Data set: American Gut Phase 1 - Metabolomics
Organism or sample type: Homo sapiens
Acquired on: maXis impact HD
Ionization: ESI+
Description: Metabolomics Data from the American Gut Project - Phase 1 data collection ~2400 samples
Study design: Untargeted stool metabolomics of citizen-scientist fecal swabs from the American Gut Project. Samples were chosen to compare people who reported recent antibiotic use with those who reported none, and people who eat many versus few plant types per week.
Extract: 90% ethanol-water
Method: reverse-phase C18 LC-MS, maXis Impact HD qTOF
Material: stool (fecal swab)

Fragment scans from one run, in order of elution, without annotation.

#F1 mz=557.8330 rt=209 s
medium (10-50%) at m/z 89.0585 144.0771 166.0900 188.1012 210.1168 254.1436 265.1635 538.3336 546.8427 547.3451 547.8395 550.3217 555.3566.
large (above 50% of base peak) at m/z 133.0852 177.1111 549.3196 549.8207 557.8323.

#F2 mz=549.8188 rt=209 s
small (below 10%) at m/z 80.0527 87.0406 90.0603 144.0752 155.1000 199.1238 210.1070 221.1374 222.1409 265.1660 547.3452.
medium (10-50%) at m/z 166.0901 177.1116 188.1037 232.1307 243.1527.
large (above 50% of base peak) at m/z 89.0594 133.0847.

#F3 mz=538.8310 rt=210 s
small (below 10%) at m/z 87.0421 113.0617 117.0894 142.0941 146.0927 176.0977 201.1077 276.1523 277.1578 485.2924.
medium (10-50%) at m/z 124.0799 155.0991 199.1236 221.1385 243.1536.
large (above 50% of base peak) at m/z 89.0592 133.0847 177.1118.

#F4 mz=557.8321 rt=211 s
small (below 10%) at m/z 232.1240 265.1621 546.8583.
medium (10-50%) at m/z 80.0553 102.0658 124.0805 144.0773 188.1013 199.1220 210.1156 221.1353 243.1513 441.2624 549.3231 549.8265.
large (above 50% of base peak) at m/z 89.0587 133.0844 177.1111.

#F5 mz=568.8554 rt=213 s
small (below 10%) at m/z 111.0753.
medium (10-50%) at m/z 87.0418 103.0383 117.0928 124.0781 131.0678 155.0989 199.1246 210.1186 221.1366 243.1508 265.1584 560.3473 565.8130 567.2961.
large (above 50% of base peak) at m/z 89.0582 133.0846 177.1113.

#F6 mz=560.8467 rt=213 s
small (below 10%) at m/z 90.0606 131.0692 175.0947 184.0141 193.0420 553.3494.
medium (10-50%) at m/z 80.0566 103.0372 124.0734 155.0978 177.1114 199.1230 221.1423 243.1545 265.1653 549.3204.
large (above 50% of base peak) at m/z 89.0592 133.0868.

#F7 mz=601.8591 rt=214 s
small (below 10%) at m/z 199.1220 549.3158 600.2988.
medium (10-50%) at m/z 87.0435 89.0581 144.0786 177.1129 188.1012 232.1331 590.8687 591.3746 593.3431 593.8458 594.3478 599.3857 599.8793.
large (above 50% of base peak) at m/z 133.0854 601.8593.

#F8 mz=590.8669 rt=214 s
small (below 10%) at m/z 91.0737 144.0780 175.0942 230.1580 266.1685 317.7112 590.8619.
medium (10-50%) at m/z 134.0909 199.1231 221.1384 243.1547 254.1387 265.1631 578.8517.
large (above 50% of base peak) at m/z 89.0588 133.0835 177.1104 589.3156.

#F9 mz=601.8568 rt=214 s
medium (10-50%) at m/z 87.0405 124.0786 144.0759 166.0883 221.1353 298.1666 582.8610 590.8606 591.3792 593.3500 593.8496 594.3496 599.3770 599.8896.
large (above 50% of base peak) at m/z 89.0580 133.0841 177.1117 601.8593.

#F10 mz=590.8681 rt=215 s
medium (10-50%) at m/z 117.0896 164.1038 166.0901 177.1095 188.1002 199.1244 210.1126 221.1418 254.1420 265.1605 276.1554 295.6888 298.1717 371.2265 582.3510 589.3133.
large (above 50% of base peak) at m/z 89.0586 133.0856.

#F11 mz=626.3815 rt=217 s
small (below 10%) at m/z 131.0683 134.0886 199.1247 245.9349 615.3596 615.8652 622.0259 624.3763 624.8809.
medium (10-50%) at m/z 89.0591 133.0852 177.1110 221.1372 243.1554 265.1642 623.8705 624.0331.
large (above 50% of base peak) at m/z 623.0326.

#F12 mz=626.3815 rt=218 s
small (below 10%) at m/z 221.1351 222.1389 243.1493 243.9357 245.9357 247.9310 268.9417 287.9452 477.0018 622.0193 622.9302 623.8788.
medium (10-50%) at m/z 89.0593 133.0853 177.1136 541.0078 624.0315.
large (above 50% of base peak) at m/z 623.0334.

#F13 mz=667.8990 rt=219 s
small (below 10%) at m/z 144.0777 166.0893 188.0999 193.0493 221.1367 276.1496 657.4120 657.9135 660.3926.
medium (10-50%) at m/z 89.0571 133.0851 177.1120 656.9035 659.3895 659.8864 665.4182 665.9250.
large (above 50% of base peak) at m/z 667.8981.

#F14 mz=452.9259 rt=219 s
medium (10-50%) at m/z 102.0692 142.0898 144.0754 166.0899 177.1104 188.1033 199.1223 210.1251 221.1226 232.1281 243.1402 277.8166 333.9191 379.1094 438.2500 447.2654.
large (above 50% of base peak) at m/z 89.0587 133.0843.

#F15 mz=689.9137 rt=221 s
small (below 10%) at m/z 144.0764 166.0858 188.1007 221.1328 239.1479 534.4903 569.1805 678.9154 679.4246 681.9120 682.3969.
medium (10-50%) at m/z 89.0578 133.0841 177.1075 681.4009 687.4331 687.9378.
large (above 50% of base peak) at m/z 689.9168.

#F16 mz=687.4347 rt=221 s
medium (10-50%) at m/z 144.0726 166.0845 177.1092 210.1084 232.1292 241.1335 571.3262 612.4125 615.8466 678.9253 679.4301 681.3984 681.9038 682.4018 685.3885.
large (above 50% of base peak) at m/z 89.0573 133.0850 687.4313.

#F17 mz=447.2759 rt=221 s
small (below 10%) at m/z 134.0878 142.0944 168.1041 188.1032 208.1317 243.1578 276.1556 445.2102.
medium (10-50%) at m/z 102.0662 111.0724 124.0810 146.0902 155.1029 177.1111 199.1283 221.1377.
large (above 50% of base peak) at m/z 89.0584 133.0841.

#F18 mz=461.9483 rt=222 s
small (below 10%) at m/z 153.0586 189.0555 460.1550.
medium (10-50%) at m/z 87.0405 102.0637 124.0791 146.0891 155.0993 168.1081 199.1225 221.1368 231.0812 309.1819 460.1968.
large (above 50% of base peak) at m/z 80.0544 89.0581 133.0840 177.1121.

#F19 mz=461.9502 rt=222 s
small (below 10%) at m/z 80.0532 87.0421 107.0685 111.0701 131.0680 134.0879 175.0902.
medium (10-50%) at m/z 102.0675 117.0909 124.0805 146.0949 155.0980 168.1055 199.1255 221.1392.
large (above 50% of base peak) at m/z 89.0592 133.0847 177.1118.

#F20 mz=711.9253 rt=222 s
medium (10-50%) at m/z 89.0570 177.1096 193.0482 221.1366 265.1631 276.1563 284.1709 479.2386 678.9131 703.4155 703.9091 704.4187 708.9630.
large (above 50% of base peak) at m/z 133.0863 700.9376 709.4504 709.9447 711.9237.

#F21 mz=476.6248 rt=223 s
small (below 10%) at m/z 102.0683 124.0771 146.0936 184.1013 188.1025 210.1133 265.1665 309.1993 327.2073 336.1272 473.9045.
medium (10-50%) at m/z 80.0531 155.0979 177.1107 199.1264 221.1395.
large (above 50% of base peak) at m/z 89.0598 133.0847.

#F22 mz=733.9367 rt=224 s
medium (10-50%) at m/z 87.0440 124.0777 133.0821 177.1162 194.9716 198.9006 317.0553 317.6974 434.2043 571.1937 616.0659 722.9723 723.4453 723.9802 725.4285.
large (above 50% of base peak) at m/z 731.4575 731.9589 733.9351.

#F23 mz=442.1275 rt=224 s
small (below 10%) at m/z 124.0754 133.0842 248.0713 278.0782 306.0718 334.0725 335.0777 342.1074 398.1011 399.1066 400.1097 421.4561 426.1002 427.3110 428.1021 435.9048.
medium (10-50%) at m/z 427.1038.
large (above 50% of base peak) at m/z 442.1284.

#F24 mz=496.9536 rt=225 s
medium (10-50%) at m/z 80.0530 89.0594 102.0676 117.0896 124.0822 166.0926 176.1106 188.1039 195.0602 199.1276 210.1162 221.1381 232.1308 254.1394 287.1414 315.2375.
large (above 50% of base peak) at m/z 133.0868 177.1092.

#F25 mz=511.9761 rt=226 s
small (below 10%) at m/z 131.0695 166.0888 188.1022 199.1267 210.1145 232.1349 254.1460 266.1677 502.0375.
medium (10-50%) at m/z 102.0661 133.0873 144.0772 155.1002 177.1132 215.1255 221.1389 287.1733.
large (above 50% of base peak) at m/z 89.0592.

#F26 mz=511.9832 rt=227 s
small (below 10%) at m/z 144.0766.
medium (10-50%) at m/z 80.0550 102.0707 124.0802 146.1035 166.0929 177.1127 188.1030 199.1280 221.1395 223.0591 239.1260 294.8275 310.1932 320.0948 336.1282.
large (above 50% of base peak) at m/z 89.0583 133.0847.

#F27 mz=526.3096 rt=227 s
medium (10-50%) at m/z 117.0851 133.0849 134.0864 144.0777 168.1009 188.1012 199.1270 210.1119 221.1386 232.1322 254.1429 287.1749 513.3153 518.9762 520.9695 523.5839.
large (above 50% of base peak) at m/z 89.0595 177.1107.

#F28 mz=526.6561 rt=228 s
medium (10-50%) at m/z 75.9174 80.0540 87.0429 131.0720 134.0885 146.0924 155.1004 168.1068 177.1088 178.1134 199.1223 210.1194 221.1382 232.1322 298.1720.
large (above 50% of base peak) at m/z 89.0588 133.0849 166.0899.

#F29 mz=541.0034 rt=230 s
medium (10-50%) at m/z 80.0544 87.0460 102.0693 124.0812 133.0846 144.0723 155.0972 166.0912 188.1053 210.1187 215.1290 243.1440 254.1416 287.1723 348.1088 539.2250.
large (above 50% of base peak) at m/z 89.0578 177.1117.

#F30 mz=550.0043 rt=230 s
medium (10-50%) at m/z 87.0414 90.0643 117.0933 124.0790 146.0972 155.0986 157.0125 166.0907 199.1223 217.1037 223.1276 281.0651 438.2423 547.2896.
large (above 50% of base peak) at m/z 89.0579 133.0852 177.1095 221.1374.

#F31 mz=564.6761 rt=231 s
medium (10-50%) at m/z 80.9476 87.0419 102.0668 117.0882 124.0795 146.0930 168.1070 178.1169 199.1272 243.1517 254.1518 271.0188 361.1729 539.0796 561.3277.
large (above 50% of base peak) at m/z 89.0581 133.0840 177.1119.

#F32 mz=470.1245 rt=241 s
small (below 10%) at m/z 103.0045 248.0712 249.0706 250.0864 263.1219 279.0830 306.0779 320.0919 322.1008 334.0120 335.0740 336.1241 353.0900 451.2308.
medium (10-50%) at m/z 278.0780 321.0995 334.0687.
large (above 50% of base peak) at m/z 470.1223.

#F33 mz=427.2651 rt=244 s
small (below 10%) at m/z 95.0503 121.0753 221.0675 233.1794 251.1846 298.1769 383.1195 425.1309.
medium (10-50%) at m/z 117.0892 118.0932 175.1352 202.1703 223.1376 356.2626 365.1550 425.3110.
large (above 50% of base peak) at m/z 425.1804 427.2667.

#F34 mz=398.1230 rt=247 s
small (below 10%) at m/z 265.1056 305.0640 306.9955 352.0787.
medium (10-50%) at m/z 174.0692 192.8157 210.0502 276.0648 280.0638 308.0579 322.0724 336.0594 351.0753 367.1015 396.1398.
large (above 50% of base peak) at m/z 192.0637 366.0924 398.1252.

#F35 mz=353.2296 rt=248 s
small (below 10%) at m/z 99.9851 110.0729 129.0566 131.0684 154.0895 163.1122 165.9713 177.1418 213.0184 222.9046 325.2470 335.1593 335.2135 351.2555.
medium (10-50%) at m/z 270.9252 312.0975 341.8965.
large (above 50% of base peak) at m/z 353.2266.

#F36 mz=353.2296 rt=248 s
small (below 10%) at m/z 95.0826 105.0703 109.1014 117.0687 131.0840 142.0750 154.1333 189.0472 199.0326 207.0658 247.1692 289.2122 293.1667 311.0807 322.1472 334.2341.
medium (10-50%) at m/z 277.1655.
large (above 50% of base peak) at m/z 353.2271.

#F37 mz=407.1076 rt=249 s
small (below 10%) at m/z 78.0326 107.0316 124.1366 131.0897 156.0683 171.1244 181.9768 217.0739 229.0583 305.1585 319.0213 351.1592 354.1762 382.2083 405.2779 407.1016.
large (above 50% of base peak) at m/z 106.0273 124.0389.

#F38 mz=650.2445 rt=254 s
small (below 10%) at m/z 80.0530 133.0841 209.1627 212.9133 295.1367 322.0974 338.1280 417.4430 452.9118 471.1863 508.2211 551.2062 568.1650 641.9191.
medium (10-50%) at m/z 321.0960 337.1261 650.2387.
large (above 50% of base peak) at m/z 336.1202.

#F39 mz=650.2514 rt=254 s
small (below 10%) at m/z 89.0613 220.0825 278.0811 306.0707 318.0865 319.0864 320.0936 322.1014 334.1118 338.1151 353.2231 425.2420 623.9783 637.9835.
medium (10-50%) at m/z 321.0985 337.1263 650.2542.
large (above 50% of base peak) at m/z 336.1219.

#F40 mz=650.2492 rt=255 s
small (below 10%) at m/z 102.0695 141.0092 177.1058 195.1293 292.0963 306.0757 320.1051 321.0934 322.1067 334.0837 335.1161 338.1272 559.1418 628.7745 648.2374.
medium (10-50%) at m/z 337.1278 650.2552.
large (above 50% of base peak) at m/z 336.1215.

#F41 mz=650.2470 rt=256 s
small (below 10%) at m/z 89.0539 177.1120 219.1182 306.0762 319.0806 322.0977 334.1148 336.0733 479.7270 502.2116 532.0369 605.2495.
medium (10-50%) at m/z 292.0969 320.0920 321.0991 337.1274 650.2509.
large (above 50% of base peak) at m/z 336.1209.

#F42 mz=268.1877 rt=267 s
small (below 10%) at m/z 99.0811 136.0476 136.9313 202.8909 233.0551 249.1810 251.0802.
medium (10-50%) at m/z 221.0388.
large (above 50% of base peak) at m/z 268.1857.

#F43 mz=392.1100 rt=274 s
small (below 10%) at m/z 163.9834 167.0743 206.1913 230.9875 232.1478 309.2206 344.1505 352.3797 358.0075 369.1119 374.1132 382.1251 390.3647.
medium (10-50%) at m/z 349.0897 350.0900 365.1115.
large (above 50% of base peak) at m/z 364.1151 392.1068.

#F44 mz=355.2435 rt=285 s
small (below 10%) at m/z 83.0513 97.1000 109.0982 187.0835 223.0630 237.1633 256.2063 272.1347 295.0755 301.2183 332.8917 338.1025 347.6564 353.0834 353.1928 353.2233.
medium (10-50%) at m/z 353.1237.
large (above 50% of base peak) at m/z 355.2409.

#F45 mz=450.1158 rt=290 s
small (below 10%) at m/z 81.0720 119.0807 137.0934 147.1147 153.0716 161.1284 164.9976 187.1522 205.1552 374.2292 393.1523 405.3230 414.2933 420.1269 431.3203 444.1808.
medium (10-50%) at m/z 209.0460.
large (above 50% of base peak) at m/z 450.1165.

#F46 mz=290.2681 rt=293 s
small (below 10%) at m/z 81.0691 95.0827 104.0719 122.0860 141.9746 210.2266 228.1232 235.0733 241.1031 242.2163 271.1383.
medium (10-50%) at m/z 242.2446 243.2539.
large (above 50% of base peak) at m/z 290.2706.

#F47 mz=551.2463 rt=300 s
small (below 10%) at m/z 116.9667 146.1090 234.1937 252.1689 279.1574 305.1492 366.2379 372.1783 411.2260 511.3416.
medium (10-50%) at m/z 149.0238 193.0485 371.1797 385.0848 473.2418 491.2220 531.1783.
large (above 50% of base peak) at m/z 551.2495.

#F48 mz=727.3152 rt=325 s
small (below 10%) at m/z 169.1035 269.1851 283.2084 425.2299 725.2759 725.3887.
medium (10-50%) at m/z 119.0838 225.1647 285.1870 414.2697 415.2840 607.2846 665.3104 667.2869 724.3241 725.3341.
large (above 50% of base peak) at m/z 413.2655 727.3199.

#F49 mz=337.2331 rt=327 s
medium (10-50%) at m/z 184.9967 235.0992 240.1778 263.0915 276.0989 291.1862 292.0972 303.8872 305.0995 306.0715 308.2533 318.0797 319.0812 320.1013 321.0966 322.1038 335.1565.
large (above 50% of base peak) at m/z 337.2357.

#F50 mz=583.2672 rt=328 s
small (below 10%) at m/z 101.0583 117.0698 131.0844 138.0338 159.1181 201.1641 261.1838 283.1609 401.2287 403.2030 461.2448 463.2257 523.2504 523.2979 563.0852.
medium (10-50%) at m/z 521.2704.
large (above 50% of base peak) at m/z 581.2919 583.2753.

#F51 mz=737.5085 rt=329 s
small (below 10%) at m/z 133.0813 149.1296 197.1299 210.1002 267.2060 379.1965 409.1710 447.3206 453.2025 499.2291 580.8832 617.3952 659.3568 679.3083 717.3388 734.5572.
medium (10-50%) at m/z 735.4369.
large (above 50% of base peak) at m/z 737.5078.

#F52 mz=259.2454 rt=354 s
small (below 10%) at m/z 83.0870 86.0594 90.0549 185.7995 188.0364 213.2422 229.7776 230.8114 231.0929.
medium (10-50%) at m/z 212.2352 231.2499 240.2314 241.2351 259.2427.
large (above 50% of base peak) at m/z 230.2480.

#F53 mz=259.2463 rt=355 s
small (below 10%) at m/z 85.1004 139.9250 185.1299 212.0307 213.2369 230.1395 232.2518 241.2324 256.8720.
medium (10-50%) at m/z 212.2365 231.2491 259.2441.
large (above 50% of base peak) at m/z 230.2471 240.2314.

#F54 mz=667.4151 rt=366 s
medium (10-50%) at m/z 85.1011 102.0706 121.0657 144.0792 188.1031 243.1487 247.2035 254.1437 265.1657 291.2319 363.1792 407.2044 451.2267.
large (above 50% of base peak) at m/z 89.0583 133.0846 177.1097 665.4320 665.7607.

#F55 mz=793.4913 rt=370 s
small (below 10%) at m/z 124.0797 144.0778 165.0922 265.1647 451.2332 782.4778 789.5229 790.4615.
medium (10-50%) at m/z 89.0584 133.0854 166.0900 177.1121 221.1378 247.2058 291.2337 407.2029.
large (above 50% of base peak) at m/z 790.9991 791.4999.

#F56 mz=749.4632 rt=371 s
small (below 10%) at m/z 85.0990 87.0430 121.0638 131.0681 199.1244 407.2023 451.2298 738.4594 738.9617.
medium (10-50%) at m/z 89.0584 133.0853 177.1119 221.1386 247.2047 265.1634 291.2314.
large (above 50% of base peak) at m/z 746.9727 747.4750.

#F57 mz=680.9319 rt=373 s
small (below 10%) at m/z 165.0892 243.1517 451.2297 670.9500 672.9232 677.4048.
medium (10-50%) at m/z 89.0589 133.0846 177.1109 221.1362 247.2037 291.2310 669.9412 670.4407 672.4165 678.4546 678.9564.
large (above 50% of base peak) at m/z 680.9323.

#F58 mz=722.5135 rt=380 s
medium (10-50%) at m/z 131.0691 147.0810 177.1130 273.2239 485.2808 545.3089 605.3392 661.3510 665.3320 665.3630 705.4767 706.4871.
large (above 50% of base peak) at m/z 89.0577 133.0854 247.2042 291.2307 719.4930 720.4897.

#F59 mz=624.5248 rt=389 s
small (below 10%) at m/z 245.9361 247.9327 269.9359 274.9326 289.9429 325.2595 331.9541 393.9715 455.9888 475.9930 477.9892 540.0074 558.0157.
medium (10-50%) at m/z 324.2579 622.0292.
large (above 50% of base peak) at m/z 323.2551.

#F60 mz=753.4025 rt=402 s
small (below 10%) at m/z 133.0828 203.1803 254.1430 308.2282 325.2731 453.2948 465.3580 634.3524 691.4308 694.3772 750.4103 751.7995.
medium (10-50%) at m/z 513.3177 633.3609 693.3878 751.4280.
large (above 50% of base peak) at m/z 751.5191 753.4022.
